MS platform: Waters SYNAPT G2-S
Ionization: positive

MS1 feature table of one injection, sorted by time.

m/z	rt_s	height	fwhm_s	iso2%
435.254	323	5.6e2	33	-
784.596	326	4.5e3	12	-
784.799	326	2.0e3	20	-
651.002	326	1.1e3	29	-
235.169	326	6.4e2	72	-
219.099	326	5.4e2	32	-
100.957	331	1.8e3	168	-
142.962	331	7.7e2	45	-
699.354	331	7.6e2	20	-
257.136	335	3.4e3	29	-
717.364	335	2.5e3	29	-
133.065	335	5.9e2	52	-
289.142	335	5.5e2	42	-
612.461	340	3.7e3	22	-
370.233	340	3.0e3	17	-
255.120	340	1.0e3	20	-
784.193	343	4.9e3	13	-
653.829	343	4.6e3	25	-
653.998	343	3.5e3	13	-
783.993	348	3.8e3	17	-
783.393	348	3.5e3	21	-
651.329	348	3.4e3	24	-
642.123	348	2.8e3	12	-
468.256	348	1.9e3	12	-
457.265	348	1.5e3	17	-
777.206	352	2.7e3	16	-
309.167	352	1.4e3	34	-
487.790	355	5.2e3	12	-
232.130	355	4.6e3	21	-
210.117	355	4.3e3	26	-
501.258	355	3.1e3	12	-
243.152	364	5.3e3	21	-
254.144	364	2.8e3	21	-
823.407	369	4.8e3	25	-
265.165	369	3.8e3	21	-
608.384	369	3.3e3	21	-
848.416	378	4.5e3	18	-
813.194	382	5.2e3	26	-
834.587	382	2.3e3	35	-
756.550	390	4.6e3	35	-
253.142	390	4.2e3	77	-
781.545	390	2.7e3	35	-
759.571	394	5.1e3	60	-
780.552	394	5.0e3	60	-
309.168	394	2.7e3	56	-
125.987	394	2.3e3	77	-
784.586	399	4.4e3	30	-
253.179	399	2.9e3	60	-
395.240	399	2.6e3	21	-
363.178	399	1.8e3	47	-
209.116	399	1.6e3	35	-
828.548	403	5.4e3	56	-
832.583	403	4.5e3	42	-
321.168	403	2.4e3	51	-
798.543	403	2.2e3	25	-
221.116	403	1.7e3	39	-
123.081	403	1.7e3	60	-
239.126	403	1.6e3	18	-
772.584	403	1.5e3	39	-
279.157	408	3.9e3	69	-
311.183	408	3.9e3	26	-
399.217	408	2.1e3	39	-
835.667	408	1.8e3	102	-
177.128	408	1.7e3	77	-
319.189	412	5.4e3	17	-
281.173	412	4.6e3	77	-
235.131	412	4.5e3	65	-
267.157	412	4.5e3	72	-
237.147	412	4.4e3	90	-
325.199	412	3.3e3	51	-
367.210	412	2.8e3	55	-
251.126	412	2.8e3	44	-
295.189	412	2.8e3	90	-
295.152	412	2.4e3	35	-
223.132	412	2.0e3	47	-
289.141	412	1.8e3	55	-
263.126	412	1.8e3	16	-
337.199	412	1.6e3	74	-
333.167	412	1.5e3	21	-
305.173	415	4.9e3	81	-
323.183	415	4.2e3	69	-
347.183	415	3.4e3	81	-
265.142	415	3.1e3	82	-
365.194	415	2.7e3	64	-
239.164	415	2.4e3	69	-
735.572	415	1.9e3	51	-
131.086	415	1.7e3	76	-
383.204	415	1.6e3	30	-
303.157	415	1.5e3	42	-
340.231	415	1.4e3	26	-
391.209	420	3.7e3	39	-
291.157	420	3.2e3	55	-
139.112	420	3.2e3	17	-
323.219	420	2.8e3	51	-
335.183	420	2.3e3	55	-
798.535	420	2.1e3	37	-
137.097	420	1.2e3	51	-
219.138	420	1.1e3	34	-
207.097	424	4.2e3	12	-
321.205	424	3.8e3	90	-
